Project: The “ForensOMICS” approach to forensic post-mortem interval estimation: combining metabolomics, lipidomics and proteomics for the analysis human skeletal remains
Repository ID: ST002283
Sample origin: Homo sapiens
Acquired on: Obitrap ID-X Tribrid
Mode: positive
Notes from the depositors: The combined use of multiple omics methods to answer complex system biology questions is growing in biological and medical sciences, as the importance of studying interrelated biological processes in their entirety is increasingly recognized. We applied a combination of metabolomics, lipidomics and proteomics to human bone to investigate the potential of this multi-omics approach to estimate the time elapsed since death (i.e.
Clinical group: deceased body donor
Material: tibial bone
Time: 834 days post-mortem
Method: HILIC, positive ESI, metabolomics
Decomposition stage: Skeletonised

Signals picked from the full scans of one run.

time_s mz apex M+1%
102 508.456 2.2e6 29
102 436.399 1.6e6 26
102 626.518 1.6e6 39
102 375.346 1.2e6 22
102 464.430 1.1e6 31
102 670.545 1.0e6 39
102 419.372 8.9e5 23
102 466.409 8.0e5 30
102 361.330 7.7e5 21
102 392.373 7.6e5 24
102 420.404 6.4e5 35
102 510.435 5.9e5 27
102 422.383 5.5e5 27
102 714.570 5.2e5 50
102 405.357 4.8e5 -
102 173.458 4.3e5 -
102 347.315 4.2e5 -
103 485.289 7.7e6 32
103 502.315 7.4e6 33
103 543.341 3.8e6 34
103 552.482 2.6e6 33
103 267.171 2.6e6 13
103 530.346 2.6e6 28
103 480.425 2.1e6 27
103 651.471 1.5e6 37
103 338.341 1.1e6 26
103 570.419 6.0e5 49
103 669.482 5.7e5 48
103 592.432 5.3e5 62
103 548.406 5.1e5 70
103 337.200 4.2e5 -
103 526.394 4.1e5 66
103 126.054 7.7e5 -
103 211.109 6.9e5 16
103 173.462 4.0e5 -
106 524.451 2.0e6 31
106 333.299 1.3e6 28
106 350.326 1.1e6 23
106 319.283 7.4e5 22
106 452.394 5.8e5 25
106 408.368 4.4e5 -
106 684.560 6.2e6 42
106 640.534 4.6e6 40
106 612.503 4.0e6 35
106 482.404 3.4e6 27
106 438.378 3.1e6 27
106 596.508 2.8e6 36
106 568.477 2.7e6 34
106 394.352 2.1e6 20
106 424.363 1.6e6 21
106 377.326 1.2e6 20
106 730.593 9.3e5 -
106 380.337 9.1e5 20
106 307.247 7.4e5 15
106 496.420 7.3e5 -
106 540.446 6.1e5 -
106 291.252 6.1e5 -
106 363.310 5.9e5 18
106 336.310 5.6e5 -
106 614.446 5.2e5 67
106 157.049 5.1e5 -
106 277.127 5.0e5 -
106 151.096 4.2e5 -
106 658.536 4.2e5 -
106 305.268 4.2e5 21
106 636.459 4.1e5 89
106 203.091 4.1e5 -
106 578.416 4.0e5 64
106 622.442 4.0e5 78
108 728.586 8.5e6 41
108 656.529 5.5e6 37
108 468.388 1.9e6 22
108 249.205 1.7e6 14
108 584.472 7.7e5 28
108 173.459 7.4e5 -
108 300.289 6.5e5 14
108 658.472 6.0e5 67
108 328.320 4.9e5 20
108 600.430 4.1e5 -
108 772.612 1.2e7 45
108 700.555 7.5e6 38
108 526.430 3.8e6 28
108 702.498 4.9e5 -
109 860.664 2.0e7 47
109 904.690 2.0e7 55
109 816.638 1.6e7 46
109 948.717 1.6e7 54
109 992.743 1.3e7 53
109 483.376 1.2e7 56
109 788.607 1.2e7 42
109 832.633 1.1e7 52
109 876.659 1.1e7 47
109 744.581 9.4e6 42
109 570.456 4.0e6 25
109 614.482 3.4e6 31
109 658.508 2.4e6 35
109 512.414 2.3e6 21
109 556.440 2.1e6 28
109 600.467 1.7e6 28
109 702.534 1.3e6 -
